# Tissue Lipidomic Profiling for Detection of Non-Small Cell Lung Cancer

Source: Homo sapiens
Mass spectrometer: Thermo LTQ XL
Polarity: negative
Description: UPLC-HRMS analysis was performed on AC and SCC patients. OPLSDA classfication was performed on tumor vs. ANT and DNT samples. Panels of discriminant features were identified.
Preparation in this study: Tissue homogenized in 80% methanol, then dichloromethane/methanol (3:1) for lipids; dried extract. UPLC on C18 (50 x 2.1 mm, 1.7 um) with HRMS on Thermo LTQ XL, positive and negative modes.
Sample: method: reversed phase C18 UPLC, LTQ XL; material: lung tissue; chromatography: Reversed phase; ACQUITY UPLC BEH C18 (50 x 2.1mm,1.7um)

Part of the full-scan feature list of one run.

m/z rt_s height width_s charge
900.595 693 2.4e5 42 1
822.579 693 2.2e5 33 1
149.008 693 1.4e5 30 -
923.647 693 1.0e5 42 -
774.568 693 8.1e4 22 -
772.586 693 7.9e4 30 -
225.024 693 6.4e4 10 -
314.077 693 5.9e4 22 -
419.032 693 5.3e4 109 -
297.047 693 5.2e4 10 -
210.998 693 4.9e4 70 -
617.005 693 4.1e4 12 -
795.634 694 1.2e5 38 1
978.537 694 5.8e4 17 -
524.998 694 5.5e4 22 -
166.039 694 5.1e4 12 -
845.632 696 9.0e4 27 -
924.652 698 5.3e4 20 -
628.530 699 6.9e4 48 -
301.008 699 4.9e4 18 -
234.983 699 4.4e4 18 -
662.573 701 2.6e5 33 1
626.528 701 1.7e5 33 -
730.564 701 1.6e5 27 1
653.548 701 1.2e5 23 1
652.544 701 1.2e5 28 -
842.628 701 7.2e4 27 -
552.992 701 5.2e4 28 -
511.020 701 5.1e4 40 -
334.978 701 5.1e4 34 -
321.015 701 4.2e4 10 -
1014.711 703 6.6e4 25 -
637.012 703 5.6e4 70 -
261.813 703 4.3e4 8 -
111.019 704 5.2e4 22 -
104.024 706 5.0e4 117 -
860.630 708 1.3e5 38 -
729.560 708 1.1e5 68 -
884.639 708 7.4e4 42 -
390.982 708 5.2e4 69 -
378.983 708 4.7e4 10 -
881.676 710 7.4e4 32 -
291.160 710 4.9e4 17 -
560.999 710 4.7e4 8 -
678.552 711 1.7e5 60 1
132.055 711 6.2e4 215 -
615.008 711 5.4e4 20 -
219.004 711 4.6e4 20 -
415.020 713 5.1e4 23 -
756.577 715 2.1e5 20 1
134.035 715 1.1e5 440 -
705.579 715 8.5e4 35 -
126.880 715 5.5e4 30 -
770.497 715 4.4e4 10 -
818.533 716 5.6e4 28 -
367.019 716 4.7e4 22 -
221.003 718 5.3e4 17 -
429.017 718 5.3e4 45 -
553.011 718 4.8e4 17 -
321.014 718 4.2e4 15 -
266.103 718 4.2e4 13 -
360.714 720 1.3e5 268 -
888.625 720 1.2e5 25 1
347.013 720 4.9e4 99 -
866.628 720 3.8e4 7 -
148.050 721 7.2e4 301 -
265.010 721 4.4e4 15 -
472.986 723 4.6e4 17 -
164.045 723 4.5e4 20 -
325.009 725 4.8e4 60 -
462.983 726 5.2e4 70 -
395.013 726 4.3e4 13 -
596.998 726 4.0e4 15 -
718.539 728 9.7e4 20 -
118.040 728 7.0e4 305 -
600.533 728 6.7e4 60 -
380.979 728 4.9e4 22 -
218.905 728 4.8e4 12 -
474.983 728 4.7e4 29 -
601.526 730 6.1e4 60 -
560.998 730 4.9e4 29 -
491.014 730 4.9e4 70 -
551.033 730 4.8e4 17 -
520.985 730 4.7e4 47 -
531.026 730 4.4e4 15 -
122.023 730 4.3e4 25 -
210.998 730 4.0e4 7 -
626.549 731 1.1e5 69 -
571.497 731 4.8e4 25 -
599.529 733 1.7e5 75 -
691.465 735 1.0e5 70 -
160.051 735 5.6e4 44 -
891.597 735 5.4e4 30 -
820.583 738 1.5e5 23 1
146.907 738 6.8e4 119 -
802.516 738 6.0e4 25 -
414.338 738 4.4e4 39 -
541.012 740 5.0e4 55 -
120.055 741 7.2e4 280 -
744.609 741 6.2e4 12 -
880.530 741 5.9e4 32 -
156.056 741 5.2e4 129 -
460.987 741 5.1e4 40 -
298.976 741 3.6e4 15 -
890.486 743 1.0e5 34 1
800.625 743 5.2e4 29 -
334.978 743 5.0e4 30 -
601.031 743 4.6e4 30 -
617.006 743 4.2e4 18 -
475.020 743 3.7e4 15 -
547.021 745 4.8e4 57 -
497.024 745 4.4e4 17 -
511.020 745 4.1e4 13 -
136.050 746 7.8e4 277 -
157.051 746 6.4e4 287 -
552.993 746 5.4e4 49 -
419.013 746 5.3e4 124 -
265.010 746 4.8e4 10 -
322.978 746 4.6e4 62 -
367.019 746 4.4e4 55 -
868.646 748 6.0e4 65 -
218.905 748 4.2e4 10 -
559.002 750 5.2e4 52 -
579.008 750 4.8e4 64 -
852.657 755 8.8e4 35 1
805.643 755 7.1e4 39 -
844.600 756 1.9e5 43 -
266.103 756 4.6e4 20 -
551.032 756 4.3e4 18 -
817.614 758 4.9e4 32 -
380.980 762 4.1e4 20 -
261.813 763 4.8e4 100 -
571.497 763 4.6e4 33 -
527.014 763 4.5e4 18 -
429.017 765 5.1e4 45 -
299.919 767 1.2e5 117 -
650.518 768 5.1e4 32 -
597.018 768 4.4e4 12 -
561.018 768 4.2e4 48 -
553.011 768 4.1e4 10 -
816.613 770 1.6e5 38 -
802.576 770 1.3e5 18 1
797.591 770 5.7e4 40 -
159.066 770 4.8e4 92 -
846.625 772 6.7e4 38 -
281.003 772 4.5e4 50 -
511.020 772 4.3e4 12 -
475.020 772 4.1e4 13 -
198.982 772 3.7e4 20 -
782.592 773 4.0e4 13 -
532.986 773 3.9e4 17 -
817.645 775 2.4e5 33 1
221.003 775 4.2e4 35 -
122.023 775 3.5e4 17 -
846.564 778 1.4e5 20 1
866.592 778 8.2e4 54 -
637.012 778 5.3e4 22 -
869.680 780 6.9e4 40 -
497.024 780 4.2e4 20 -
868.607 782 2.2e5 83 -
460.986 782 4.3e4 30 -
219.004 782 4.3e4 65 -
498.983 782 3.8e4 17 -
137.034 783 5.0e4 47 -
617.005 783 4.5e4 11 -
519.008 783 3.6e4 17 -
395.013 785 3.9e4 13 -
209.066 787 5.0e4 90 -
164.045 788 4.5e4 42 -
216.988 790 4.7e4 12 -
676.589 791 6.5e4 28 -
197.002 791 4.0e4 8 -
112.988 791 3.9e4 23 -
133.039 793 7.8e4 533 -
198.982 793 3.6e4 12 -
126.880 795 1.3e5 43 -
128.877 795 9.0e4 47 -
170.870 795 7.7e4 38 -
380.980 795 4.6e4 22 -
136.909 795 3.9e4 17 -
180.972 798 6.3e4 48 -
180.899 798 5.6e4 27 -
152.977 798 4.7e4 19 -
137.023 798 4.0e4 22 -
463.021 798 3.8e4 13 -
141.867 800 9.1e4 45 -
894.661 800 8.4e4 35 1
226.978 800 5.3e4 38 -
281.002 800 4.9e4 10 -
552.993 800 4.0e4 17 -
178.879 802 2.4e5 114 -
185.844 802 1.2e5 38 -
873.671 802 1.0e5 50 -
189.857 802 9.6e4 42 -
197.962 802 8.6e4 48 -
172.867 802 6.5e4 23 -
247.809 803 2.6e5 107 -
183.847 803 2.0e5 32 -
316.739 803 1.9e5 95 -
187.860 803 1.4e5 42 -
238.858 803 9.6e4 33 -
318.737 803 9.0e4 95 -
122.035 803 8.5e4 305 -
240.855 803 7.1e4 30 -
143.864 803 5.3e4 28 -
284.980 803 4.1e4 23 -
180.878 805 9.4e4 116 -
810.528 805 4.9e4 25 -
158.846 807 1.5e5 43 -
252.777 807 6.4e4 27 -
818.629 808 2.5e5 38 1
224.803 808 2.4e5 121 -
226.801 808 1.6e5 121 -
249.808 808 1.3e5 102 -
868.645 808 9.5e4 23 -
161.841 808 5.4e4 35 -
551.033 808 4.6e4 35 -
496.986 808 4.4e4 18 -
197.807 810 9.7e4 32 -
166.832 810 8.0e4 42 -
195.810 810 6.7e4 34 -
199.804 810 5.1e4 10 -
325.009 810 4.4e4 22 -
679.507 812 2.5e5 22 1
225.012 813 9.2e4 179 -
733.544 813 5.4e4 10 -
599.016 813 5.4e4 10 -
536.998 813 4.8e4 17 -
920.676 815 1.9e5 13 1
547.021 815 5.8e4 65 -
462.983 815 5.5e4 18 -
683.529 815 5.1e4 7 -
626.548 817 5.8e4 20 -
176.055 817 5.7e4 124 -
359.012 817 4.2e4 17 -
702.544 818 2.7e5 15 1
204.051 818 6.0e4 124 -
796.548 820 2.0e5 20 1
210.999 820 5.8e4 79 -
874.490 820 5.7e4 12 -
528.992 820 5.5e4 57 -
1178.778 822 1.7e5 15 1
507.008 822 5.9e4 92 -
511.020 822 5.7e4 10 -
541.012 822 5.6e4 18 -
457.011 822 5.4e4 90 -
367.264 823 1.3e5 71 -
872.684 823 1.2e5 20 -
248.979 823 7.4e4 308 -
615.008 823 6.3e4 17 -
563.014 823 5.9e4 145 -
796.586 825 1.9e5 23 1
758.569 825 1.7e5 12 1
474.286 825 1.2e5 55 -
142.040 825 9.3e4 528 -
823.606 825 8.7e4 7 -
844.645 825 8.3e4 22 -
472.986 825 5.7e4 95 -
392.980 825 5.7e4 120 -
414.983 825 5.2e4 65 -
414.338 827 1.1e5 56 -
267.005 827 8.1e4 90 -
509.005 827 7.8e4 495 -
249.149 827 6.4e4 27 -
814.562 827 6.4e4 8 -
494.989 827 6.1e4 68 -
564.992 827 6.0e4 187 -
474.982 827 5.8e4 28 -
571.001 827 5.7e4 15 -
596.997 827 5.6e4 17 -
637.012 828 7.5e4 60 -
520.986 828 5.0e4 40 -
297.047 830 2.6e5 12 -
315.075 830 1.8e5 12 -
896.673 830 1.8e5 18 1
225.024 830 1.8e5 12 -
856.608 830 1.3e5 26 -
874.666 830 1.2e5 28 -
869.611 830 1.2e5 75 -
166.039 830 1.1e5 12 -
577.012 830 5.6e4 20 -
241.056 832 2.6e5 12 -
314.077 832 2.6e5 12 -
674.609 832 1.1e5 13 -
214.421 832 1.1e5 15 -
207.102 832 9.7e4 38 -
402.983 832 6.8e4 140 -
1003.606 833 1.7e5 31 -
424.330 833 1.0e5 30 -
239.077 833 8.1e4 493 -
375.006 833 6.6e4 149 -
210.998 833 5.6e4 7 -
857.744 835 2.3e5 20 1
886.654 837 2.6e5 20 1
628.543 837 1.9e5 18 1
756.585 837 1.9e5 30 -
457.010 837 7.2e4 35 -
291.160 837 6.5e4 112 -
395.012 837 6.3e4 60 -
531.025 837 5.6e4 16 -
899.647 838 2.7e5 12 1
690.541 838 1.2e5 10 -
543.007 838 6.9e4 8 -
404.981 838 6.6e4 409 -
552.992 838 6.5e4 12 -
337.029 838 6.4e4 165 -
409.311 840 2.7e5 38 -
729.612 840 2.2e5 13 -
703.579 840 1.8e5 15 1
777.963 840 1.5e5 23 -
696.614 840 1.4e5 13 -
1004.610 840 1.0e5 26 -
693.651 840 9.8e4 18 -
565.011 840 9.0e4 60 -
477.016 840 6.2e4 10 -
769.622 841 1.7e5 10 -
912.670 841 1.5e5 13 -
746.495 841 1.3e5 15 -
618.578 841 9.0e4 12 -
390.982 841 7.6e4 108 -
560.998 841 7.0e4 21 -
260.996 841 6.9e4 263 -
438.983 841 6.4e4 278 -
443.014 841 6.3e4 78 -
802.560 843 6.9e4 15 -
419.013 843 6.7e4 38 -
617.005 843 6.5e4 41 -
378.983 843 6.5e4 25 -
414.983 843 6.4e4 31 -
410.314 845 1.1e5 26 -
158.977 845 8.9e4 137 -
583.001 845 7.2e4 25 -
266.103 845 6.0e4 81 -
890.640 846 1.2e5 10 -
784.611 846 7.3e4 7 -
463.021 846 6.9e4 25 -
503.014 846 6.5e4 41 -
601.031 846 6.3e4 10 -
227.077 846 6.3e4 23 -
239.076 846 6.2e4 13 -
922.657 848 2.2e5 10 1
742.575 848 1.9e5 17 1
492.992 848 7.0e4 169 -
497.024 848 6.5e4 41 -
541.011 848 5.9e4 17 -
219.004 850 6.2e4 13 -
818.629 851 2.1e5 13 1
927.672 851 1.6e5 36 -
627.560 851 1.6e5 28 -
920.676 851 1.2e5 12 -
892.605 851 8.1e4 12 -
700.602 855 1.3e5 12 -
939.683 855 8.1e4 10 -
204.050 855 6.7e4 12 -
551.032 855 6.5e4 15 -
221.003 855 5.6e4 25 -
866.589 856 2.0e5 20 1
894.622 856 1.7e5 18 1
778.617 856 1.2e5 12 -
831.612 856 7.6e4 8 -
944.532 856 7.5e4 10 -
504.992 856 7.2e4 20 -
314.077 858 2.7e5 8 -
224.027 858 2.3e5 8 -
913.664 858 2.1e5 12 1
240.058 858 2.1e5 8 -
315.075 858 2.1e5 8 -
241.056 858 1.8e5 8 -
835.645 858 1.6e5 25 -
225.024 858 1.5e5 8 -
166.039 858 1.2e5 8 -
381.017 858 7.4e4 23 -
122.035 858 5.9e4 15 -
652.588 860 2.6e5 12 1
877.702 860 2.6e5 12 1
704.620 860 2.3e5 12 1
232.931 860 6.7e4 10 -
948.706 861 8.5e4 17 -
695.595 863 1.7e5 15 -
760.511 863 1.4e5 13 -
472.986 865 6.5e4 15 -
248.960 866 1.9e5 10 -
599.529 866 1.8e5 58 1
571.497 866 1.7e5 30 -
226.801 866 1.3e5 35 -
316.739 866 1.1e5 23 -
875.683 866 1.0e5 17 -
691.464 866 9.1e4 20 -
144.942 866 7.8e4 85 -
136.909 866 6.4e4 7 -
1180.794 868 1.9e5 10 1
786.601 868 8.3e4 7 -
451.038 868 6.3e4 20 -
249.808 870 9.4e4 27 -
429.016 871 6.4e4 22 -
530.989 873 8.3e4 23 -
425.004 873 7.8e4 38 -
148.050 873 6.8e4 25 -
185.081 873 5.8e4 15 -
234.983 873 5.7e4 27 -
